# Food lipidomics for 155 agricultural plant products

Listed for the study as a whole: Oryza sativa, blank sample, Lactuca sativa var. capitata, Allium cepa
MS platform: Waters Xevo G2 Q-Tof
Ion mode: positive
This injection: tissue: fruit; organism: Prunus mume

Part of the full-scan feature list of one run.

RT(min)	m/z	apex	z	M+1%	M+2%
13.76	190.9585	8.8e2	-	-	-
13.76	170.1260	3.9e2	-	-	-
13.78	146.9804	7.9e2	-	-	-
13.78	215.0195	8.6e2	-	-	-
13.81	171.1496	7.7e2	-	-	-
13.81	190.9550	6.5e2	-	-	-
13.82	196.9952	4.7e2	-	-	-
13.82	207.1591	3.3e2	-	-	-
13.83	144.9826	1.4e3	-	-	-
13.84	215.0161	8.6e2	-	-	-
13.84	149.9323	1.1e3	-	-	-
13.85	188.9587	9.0e2	-	-	-
13.85	170.1283	8.8e2	-	-	-
13.85	147.9321	8.4e2	-	-	-
13.85	171.1461	5.5e2	-	-	-
13.86	139.0403	4.4e2	-	-	-
13.87	147.9289	8.2e2	-	-	-
13.87	146.9829	5.8e2	-	-	-
13.87	149.9339	9.3e2	-	-	-
13.89	215.0184	9.6e2	-	-	-
13.89	149.9312	8.7e2	-	-	-
13.89	182.9882	3.6e2	-	-	-
13.90	147.9363	5.5e2	-	-	-
13.91	146.9816	6.0e2	-	-	-
13.91	393.9787	5.2e2	-	-	-
13.92	114.0932	3.4e2	-	-	-
13.92	144.9814	9.5e2	-	-	-
13.92	190.9596	1.1e3	-	-	-
13.92	149.9292	8.3e2	-	-	-
13.95	207.1607	4.2e2	-	-	-
13.95	149.9329	1.1e3	-	-	-
13.96	182.9851	4.1e2	-	-	-
13.96	155.9696	4.1e2	-	-	-
13.96	170.1310	9.6e2	-	-	-
13.99	215.0228	7.5e2	-	-	-
13.99	190.9617	6.8e2	-	-	-
13.99	197.0020	3.8e2	-	-	-
13.99	129.1023	3.4e2	-	-	-
14.00	155.9775	3.8e2	-	-	-
14.00	197.0066	3.3e2	-	-	-
14.01	171.1493	7.3e2	-	-	-
14.01	215.0139	6.9e2	-	-	-
14.02	188.9594	8.0e2	-	-	-
14.03	155.9723	4.2e2	-	-	-
14.05	170.1299	5.8e2	-	-	-
14.06	111.0906	4.1e2	-	-	-
14.06	149.0297	3.9e2	-	-	-
14.07	149.9302	9.2e2	-	-	-
14.07	146.9821	5.7e2	-	-	-
14.10	215.0183	7.4e2	-	-	-
14.12	190.9597	8.2e2	-	-	-
14.15	182.9849	3.4e2	-	-	-
14.16	438.9746	3.8e2	-	-	-
14.16	197.0018	4.9e2	-	-	-
14.16	157.1326	3.4e2	-	-	-
14.18	169.1348	3.9e2	-	-	-
14.19	194.1229	4.0e2	-	-	-
14.22	144.9857	8.1e2	-	-	-
14.22	146.9774	4.3e2	-	-	-
14.23	190.9534	7.9e2	-	-	-
14.24	170.1285	8.0e2	-	-	-
14.24	215.0180	1.0e3	-	-	-
14.24	146.9863	3.7e2	-	-	-
14.25	171.1446	9.4e2	-	-	-
14.25	196.9984	4.0e2	-	-	-
14.27	146.9821	3.6e2	-	-	-
14.28	171.1489	5.8e2	-	-	-
14.28	149.9322	1.2e3	-	-	-
14.29	182.9848	5.3e2	-	-	-
14.29	207.1596	3.6e2	-	-	-
14.32	171.1512	1.2e3	-	-	-
14.33	190.9613	8.6e2	-	-	-
14.34	188.9611	8.9e2	-	-	-
14.35	146.9815	4.2e2	-	-	-
14.37	188.9578	7.9e2	-	-	-
14.38	215.0155	6.8e2	-	-	-
14.39	149.9350	8.2e2	-	-	-
14.39	170.1337	5.0e2	-	-	-
14.40	149.9277	8.9e2	-	-	-
14.40	146.9844	5.3e2	-	-	-
14.41	165.0704	3.8e2	-	-	-
14.41	190.9566	6.9e2	-	-	-
14.41	197.0016	5.6e2	-	-	-
14.42	155.9742	6.4e2	-	-	-
14.43	118.0874	3.4e2	-	-	-
14.45	170.1305	4.5e2	-	-	-
14.46	190.9646	7.4e2	-	-	-
14.47	146.9818	5.0e2	-	-	-
14.48	129.1032	5.2e2	-	-	-
